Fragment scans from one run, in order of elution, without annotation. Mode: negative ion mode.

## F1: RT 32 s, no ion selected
strong (>30%): 322.00 358.24 400.00 464.50 532.00 581.60
medium (5-30%): 333.20 354.50 404.00

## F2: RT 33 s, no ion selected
strong (>30%): 322.86 360.50 398.25 404.00 413.75 472.22 532.33
medium (5-30%): 302.20

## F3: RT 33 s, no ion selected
strong (>30%): 358.57 367.10 384.71 423.36 531.80 665.11

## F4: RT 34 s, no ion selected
strong (>30%): 320.75 359.11 408.57 570.00
medium (5-30%): 300.25 385.71 399.00 492.29

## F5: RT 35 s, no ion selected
strong (>30%): 404.85 490.17
medium (5-30%): 322.00 340.00 427.15

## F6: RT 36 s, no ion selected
strong (>30%): 314.29 323.00 358.80 379.75 461.00 555.82
medium (5-30%): 342.00

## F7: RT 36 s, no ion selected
strong (>30%): 320.91 338.50 362.90 399.67 425.31
medium (5-30%): 358.32 387.40 532.20 552.40 584.29 613.57

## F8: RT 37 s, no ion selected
strong (>30%): 358.36 364.86 444.57 554.00

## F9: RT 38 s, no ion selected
strong (>30%): 419.00 488.00 688.43

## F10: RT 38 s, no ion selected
strong (>30%): 340.60 358.50 367.80 384.00 400.17 718.82

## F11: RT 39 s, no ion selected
strong (>30%): 338.91 358.67 418.25
medium (5-30%): 430.00 437.50 496.50

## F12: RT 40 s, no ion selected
strong (>30%): 314.53 359.07
medium (5-30%): 302.50 531.50

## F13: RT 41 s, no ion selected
strong (>30%): 342.50 359.77
medium (5-30%): 671.29
weak (<5%): 531.50

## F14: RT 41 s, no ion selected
strong (>30%): 322.82 359.25 371.75 386.73 428.10
medium (5-30%): 314.29 378.20 398.71 409.80

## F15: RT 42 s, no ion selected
strong (>30%): 317.00 333.25 359.00
medium (5-30%): 324.00 339.57 389.40 404.00 457.29

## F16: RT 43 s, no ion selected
strong (>30%): 336.00 423.00 533.60
medium (5-30%): 398.36 404.85

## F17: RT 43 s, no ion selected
strong (>30%): 303.00
medium (5-30%): 315.29 398.64 418.50

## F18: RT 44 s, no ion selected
strong (>30%): 358.40 403.40 445.57 576.00
medium (5-30%): 328.50 337.12 396.50 428.29 450.71

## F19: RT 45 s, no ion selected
strong (>30%): 336.00 358.23 399.73
medium (5-30%): 319.24 385.00 526.40 563.40

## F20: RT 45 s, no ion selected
strong (>30%): 338.09 356.75 378.29 404.43
medium (5-30%): 569.71

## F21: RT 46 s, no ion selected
strong (>30%): 350.00 358.91 446.75
medium (5-30%): 318.71 400.00 426.12

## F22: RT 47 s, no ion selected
strong (>30%): 323.00 342.60 359.18 378.43 390.00 404.00 418.60 481.00 519.50

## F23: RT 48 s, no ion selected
strong (>30%): 314.80 322.33 354.71 358.88 400.25 419.40 428.00 470.00 493.00 587.50
medium (5-30%): 369.50

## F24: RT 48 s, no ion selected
strong (>30%): 365.60 404.00 423.71
medium (5-30%): 302.00 319.50 341.00 359.00 399.50 526.00 553.40

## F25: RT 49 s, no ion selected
strong (>30%): 359.07 397.00 405.78
medium (5-30%): 380.71 483.00 495.00 625.40 762.40

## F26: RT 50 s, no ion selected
strong (>30%): 359.00 378.11 471.00
medium (5-30%): 399.50 418.80 531.50

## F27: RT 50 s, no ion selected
strong (>30%): 320.00 359.40 459.25
medium (5-30%): 339.18 483.24 530.40
weak (<5%): 378.50

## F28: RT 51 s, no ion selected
strong (>30%): 322.00 334.00 359.40 412.82
medium (5-30%): 315.50

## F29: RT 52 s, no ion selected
strong (>30%): 359.06 363.10 399.31 418.00 478.36 493.40 803.57
medium (5-30%): 340.00 487.50

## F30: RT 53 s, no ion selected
strong (>30%): 461.40 533.53
medium (5-30%): 357.50 400.00

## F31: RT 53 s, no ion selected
strong (>30%): 340.80 351.50 397.67 467.00 581.00

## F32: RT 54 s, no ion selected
strong (>30%): 321.80 342.82 358.94 386.00 420.50 456.25 529.00
medium (5-30%): 339.75

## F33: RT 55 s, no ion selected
strong (>30%): 359.16 399.00
weak (<5%): 462.50

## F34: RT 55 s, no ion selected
strong (>30%): 340.75 359.11 383.00
medium (5-30%): 304.00 406.00 438.00 484.71 507.50

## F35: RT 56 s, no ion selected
strong (>30%): 313.75 368.75 380.00 400.43 404.50

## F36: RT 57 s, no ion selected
strong (>30%): 360.00 405.14 531.78
medium (5-30%): 583.29

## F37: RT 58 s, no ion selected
strong (>30%): 323.00 358.91 404.76 501.24 804.82
medium (5-30%): 315.12 338.00 341.00 377.20 392.00 419.00 422.00 497.40 559.60

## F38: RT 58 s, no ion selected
strong (>30%): 322.43 333.50 346.00 385.00 399.40 560.69 778.75
medium (5-30%): 358.78 486.40 512.15

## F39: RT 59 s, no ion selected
strong (>30%): 359.00 418.69 471.57
medium (5-30%): 305.00 322.36 339.00 872.29

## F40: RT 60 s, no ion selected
strong (>30%): 314.91 399.00 419.06 443.00
medium (5-30%): 358.64

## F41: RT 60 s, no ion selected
strong (>30%): 314.36 321.57 358.20 385.69 403.00 406.00 435.50 470.12
medium (5-30%): 301.71 338.50 344.60 390.60 426.29 445.64

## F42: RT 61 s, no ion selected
strong (>30%): 302.00 387.40 531.50
medium (5-30%): 357.50

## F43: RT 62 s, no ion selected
strong (>30%): 358.90 398.43 489.40

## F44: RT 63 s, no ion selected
strong (>30%): 322.64 340.38 358.40 363.00 396.00 404.83 446.75
medium (5-30%): 378.85 382.60 415.40

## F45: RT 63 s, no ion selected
strong (>30%): 339.21 359.31 422.00
medium (5-30%): 302.76 354.71 397.78 428.82 434.00 583.20

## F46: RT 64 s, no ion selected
strong (>30%): 315.25 321.12 338.83 378.88 425.57
medium (5-30%): 390.00

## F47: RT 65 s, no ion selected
strong (>30%): 358.50 377.10 385.80
medium (5-30%): 329.40 403.71 492.29

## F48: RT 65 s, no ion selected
strong (>30%): 320.00 323.92 358.71 491.29
medium (5-30%): 304.60 342.71 400.60 405.50

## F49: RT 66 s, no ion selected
strong (>30%): 359.00 378.00 419.50 778.00
medium (5-30%): 339.64 448.60 532.20 551.50

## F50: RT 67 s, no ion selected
strong (>30%): 321.25 342.25 358.88 392.43 403.00 532.33
medium (5-30%): 366.50

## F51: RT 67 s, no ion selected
strong (>30%): 320.17 340.60 358.40 368.86 400.75 492.00 512.88

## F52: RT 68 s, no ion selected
strong (>30%): 335.57 338.96 403.00 443.00 456.43
medium (5-30%): 353.50 358.75 386.20 429.50 749.24

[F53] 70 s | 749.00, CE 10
strong (>30%): 438.93 584.86 748.89
medium (5-30%): 301.04 319.01 365.05 410.91 504.92 514.88 524.93 546.95 608.93 668.83 728.84

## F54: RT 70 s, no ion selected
strong (>30%): 400.80
medium (5-30%): 319.12 338.29 377.31 532.15 546.60

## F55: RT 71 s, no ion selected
strong (>30%): 359.00 716.43
medium (5-30%): 302.80 324.00 417.50 447.50

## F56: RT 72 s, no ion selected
strong (>30%): 314.40 358.25 401.00
medium (5-30%): 322.36

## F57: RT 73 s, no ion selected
strong (>30%): 323.05 340.88 358.86 379.00 390.00
medium (5-30%): 313.80 418.29 428.71 448.12

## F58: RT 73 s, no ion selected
strong (>30%): 338.77 351.25 410.29 464.86
medium (5-30%): 301.20 321.40 327.40 362.50

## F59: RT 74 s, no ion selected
strong (>30%): 319.00 330.60 379.12 405.40 459.00
medium (5-30%): 418.85 555.20 804.20

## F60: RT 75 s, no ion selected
strong (>30%): 327.14 338.36 350.60 381.25 407.60 424.69 560.50
medium (5-30%): 318.50 418.50 806.50

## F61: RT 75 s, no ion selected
strong (>30%): 319.60
medium (5-30%): 301.40 351.87 407.50 419.50 522.60
weak (<5%): 716.71

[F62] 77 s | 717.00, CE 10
strong (>30%): 321.05 354.97 472.96 492.92 512.92 532.90 616.89 636.91 656.93 676.89 696.85 716.90
medium (5-30%): 428.99 437.01

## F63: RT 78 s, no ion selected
strong (>30%): 301.00 323.44 339.40 358.76 362.75 402.00 418.25 512.00
medium (5-30%): 454.00 664.50

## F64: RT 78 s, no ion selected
strong (>30%): 341.00 441.83 726.00
medium (5-30%): 324.00 406.60

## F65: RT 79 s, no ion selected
strong (>30%): 342.19
medium (5-30%): 301.67 314.24 332.60 358.50 387.25 405.60 492.00
weak (<5%): 319.71 370.00 398.00 419.50 427.80 512.29

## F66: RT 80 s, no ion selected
strong (>30%): 353.40 359.13 386.80 492.25
medium (5-30%): 405.29 699.50

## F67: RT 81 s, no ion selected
strong (>30%): 340.00 356.40 402.00 416.40
medium (5-30%): 412.00 484.00

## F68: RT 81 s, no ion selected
strong (>30%): 314.00 319.40 343.00 346.00 397.40 401.00

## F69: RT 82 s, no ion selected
strong (>30%): 313.29 321.00 361.33 398.43 419.00
medium (5-30%): 338.64

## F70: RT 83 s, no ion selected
strong (>30%): 339.62 358.11 405.00 511.90 530.50
medium (5-30%): 370.00 387.83 419.20 429.50 657.24 776.25

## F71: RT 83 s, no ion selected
strong (>30%): 358.71 442.36
medium (5-30%): 323.22 406.00 423.50 476.18 572.00

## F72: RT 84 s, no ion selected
strong (>30%): 339.71 372.00 398.50 409.40 429.00

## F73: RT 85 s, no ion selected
strong (>30%): 358.79 426.85
medium (5-30%): 314.29 386.75 399.57 507.20
weak (<5%): 319.50

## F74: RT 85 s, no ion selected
strong (>30%): 342.57 359.00 401.73
medium (5-30%): 432.20 718.20

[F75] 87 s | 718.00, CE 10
strong (>30%): 400.03 434.00 571.99 657.95 697.83 717.86
medium (5-30%): 355.14 373.04 377.95 401.94 426.01 437.99 513.95 699.54

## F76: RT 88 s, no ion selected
strong (>30%): 323.00 338.18 426.67 442.69
medium (5-30%): 315.24 358.80 397.40

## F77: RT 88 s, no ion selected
strong (>30%): 333.50 359.00 377.18 402.80 471.00 571.67
medium (5-30%): 314.50 318.64 326.00 386.80 444.80 845.29

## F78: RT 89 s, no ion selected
strong (>30%): 359.14 408.00 645.00
medium (5-30%): 301.50 338.71 384.50 404.00

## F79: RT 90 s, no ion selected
strong (>30%): 359.88
medium (5-30%): 392.36

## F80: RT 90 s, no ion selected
strong (>30%): 319.00 339.68 778.25
medium (5-30%): 322.33 366.00 379.83 418.71 532.00 551.29
weak (<5%): 602.50

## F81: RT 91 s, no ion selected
strong (>30%): 301.00 390.00 398.29 402.50 450.00

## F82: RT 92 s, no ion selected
strong (>30%): 358.92 377.50 398.00 404.12 474.70
medium (5-30%): 322.00

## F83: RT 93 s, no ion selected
strong (>30%): 324.29 387.71 406.00

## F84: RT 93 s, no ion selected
strong (>30%): 339.16 374.00
medium (5-30%): 359.12

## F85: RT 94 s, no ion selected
strong (>30%): 342.00 359.00 378.29 476.82

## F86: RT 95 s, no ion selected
strong (>30%): 315.00 343.71 358.68 404.00
medium (5-30%): 467.40

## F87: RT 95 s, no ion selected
strong (>30%): 303.00 338.80 379.57

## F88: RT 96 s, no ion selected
strong (>30%): 356.54 385.31 825.25
medium (5-30%): 301.25 378.11 463.25

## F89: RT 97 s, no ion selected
strong (>30%): 406.11 685.00

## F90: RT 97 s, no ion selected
strong (>30%): 304.43 321.19 337.17 358.71 504.33
medium (5-30%): 314.00 363.15 418.80 448.00

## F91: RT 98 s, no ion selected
strong (>30%): 319.50 338.50 359.00 411.14

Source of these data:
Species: Mus musculus
MS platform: ABI Sciex 5500 QTrap
This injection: time: embryonic day 18.5; genotype: Gpx4 knockout; method: precursor scan 255, negative mode, C18; material: embryonic eye lens; sample source: Eye lens tissue; chromatography: Reversed phase; Thermo Accucore C18 (100 x 4.6mm, 2um)
Project: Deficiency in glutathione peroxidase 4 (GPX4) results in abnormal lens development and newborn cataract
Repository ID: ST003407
